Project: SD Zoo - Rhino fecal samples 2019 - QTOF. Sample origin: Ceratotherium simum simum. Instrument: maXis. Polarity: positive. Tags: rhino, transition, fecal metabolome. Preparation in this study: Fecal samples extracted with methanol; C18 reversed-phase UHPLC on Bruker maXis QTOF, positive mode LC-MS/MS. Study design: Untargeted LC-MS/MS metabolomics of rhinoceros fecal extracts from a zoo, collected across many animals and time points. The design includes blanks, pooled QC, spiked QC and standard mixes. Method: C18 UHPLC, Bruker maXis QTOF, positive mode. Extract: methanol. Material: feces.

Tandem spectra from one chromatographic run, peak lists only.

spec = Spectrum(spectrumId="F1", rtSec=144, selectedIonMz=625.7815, msms=[
    (331.957, 41),
    (477.987, 47),
    (540.005, 80),
    (541.010, 77),
    (622.029, 415),
    (623.031, 999),
    (624.034, 136)
])

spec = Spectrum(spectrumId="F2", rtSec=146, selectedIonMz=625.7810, msms=[
    (169.097, 75),
    (213.124, 49),
    (393.970, 43),
    (477.993, 54),
    (540.006, 108),
    (541.012, 97),
    (622.029, 487),
    (623.030, 999),
    (624.030, 211)
])

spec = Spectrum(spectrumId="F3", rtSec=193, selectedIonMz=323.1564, msms=[
    (96.082, 67),
    (124.076, 139),
    (136.077, 366),
    (164.071, 999),
    (165.076, 102),
    (182.082, 124)
])

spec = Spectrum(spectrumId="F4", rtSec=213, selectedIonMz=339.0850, msms=[
    (110.067, 59),
    (121.064, 59),
    (124.079, 99),
    (136.077, 453),
    (137.096, 57),
    (149.094, 59),
    (164.072, 999),
    (165.076, 217),
    (166.083, 69),
    (176.065, 59),
    (182.084, 85),
    (189.094, 62),
    (195.099, 67),
    (211.093, 58),
    (261.047, 80),
    (281.047, 69),
    (293.181, 75),
    (321.138, 61),
    (323.190, 57),
    (337.161, 57),
    (337.201, 98),
    (339.087, 67)
])

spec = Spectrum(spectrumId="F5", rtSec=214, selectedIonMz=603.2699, msms=[
    (227.060, 210),
    (245.071, 387),
    (246.074, 40),
    (263.081, 561),
    (264.085, 65),
    (281.093, 40),
    (415.165, 999),
    (416.169, 214),
    (417.171, 45),
    (433.176, 45)
])

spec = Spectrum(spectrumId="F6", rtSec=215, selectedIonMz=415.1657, msms=[
    (153.022, 45),
    (189.043, 49),
    (209.049, 199),
    (227.060, 523),
    (228.063, 64),
    (245.071, 999),
    (246.075, 86),
    (263.081, 773),
    (264.087, 62),
    (281.091, 51),
    (415.168, 49)
])

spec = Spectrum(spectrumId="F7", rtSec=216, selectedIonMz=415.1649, msms=[
    (86.095, 45),
    (117.071, 49),
    (123.043, 43),
    (138.092, 51),
    (163.113, 85),
    (169.086, 44),
    (171.034, 44),
    (188.072, 59),
    (189.045, 90),
    (195.100, 50),
    (209.048, 120),
    (225.079, 108),
    (227.060, 613),
    (241.071, 64),
    (245.070, 999),
    (246.074, 79),
    (263.081, 820),
    (264.083, 118),
    (287.166, 56),
    (361.166, 51),
    (412.233, 66),
    (415.159, 56)
])

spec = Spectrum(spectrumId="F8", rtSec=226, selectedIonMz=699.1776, msms=[
    (149.061, 75),
    (317.106, 69),
    (323.142, 62),
    (325.061, 78),
    (335.152, 64),
    (341.107, 66),
    (343.086, 159),
    (353.108, 86),
    (366.183, 92),
    (367.210, 561),
    (368.211, 143),
    (369.069, 415),
    (369.228, 58),
    (370.069, 150),
    (387.076, 999),
    (388.079, 159),
    (389.077, 61),
    (399.269, 57),
    (471.251, 65),
    (479.199, 64),
    (510.236, 64),
    (699.177, 57)
])

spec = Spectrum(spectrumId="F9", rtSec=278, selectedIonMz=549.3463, msms=[
    (137.057, 42),
    (299.177, 482),
    (300.184, 999),
    (301.189, 178),
    (302.189, 67),
    (424.261, 100),
    (425.268, 178),
    (426.272, 60),
    (547.283, 48),
    (547.336, 83),
    (549.347, 211)
])

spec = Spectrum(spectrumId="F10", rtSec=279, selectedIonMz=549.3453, msms=[
    (137.060, 70),
    (163.078, 48),
    (253.078, 46),
    (299.176, 428),
    (300.185, 999),
    (301.186, 247),
    (309.118, 69),
    (347.152, 44),
    (424.262, 202),
    (425.271, 154),
    (426.272, 148),
    (532.342, 46),
    (547.308, 82),
    (547.363, 108),
    (549.350, 285)
])

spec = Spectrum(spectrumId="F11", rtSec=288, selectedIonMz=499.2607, msms=[
    (231.093, 45),
    (251.098, 85),
    (269.109, 371),
    (270.111, 77),
    (287.119, 660),
    (288.122, 79),
    (305.129, 999),
    (306.134, 153),
    (323.141, 102),
    (499.260, 111)
])

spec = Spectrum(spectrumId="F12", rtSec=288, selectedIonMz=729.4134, msms=[
    (269.108, 110),
    (287.119, 212),
    (305.131, 482),
    (306.136, 68),
    (323.138, 62),
    (499.260, 999),
    (500.264, 236),
    (501.264, 53)
])
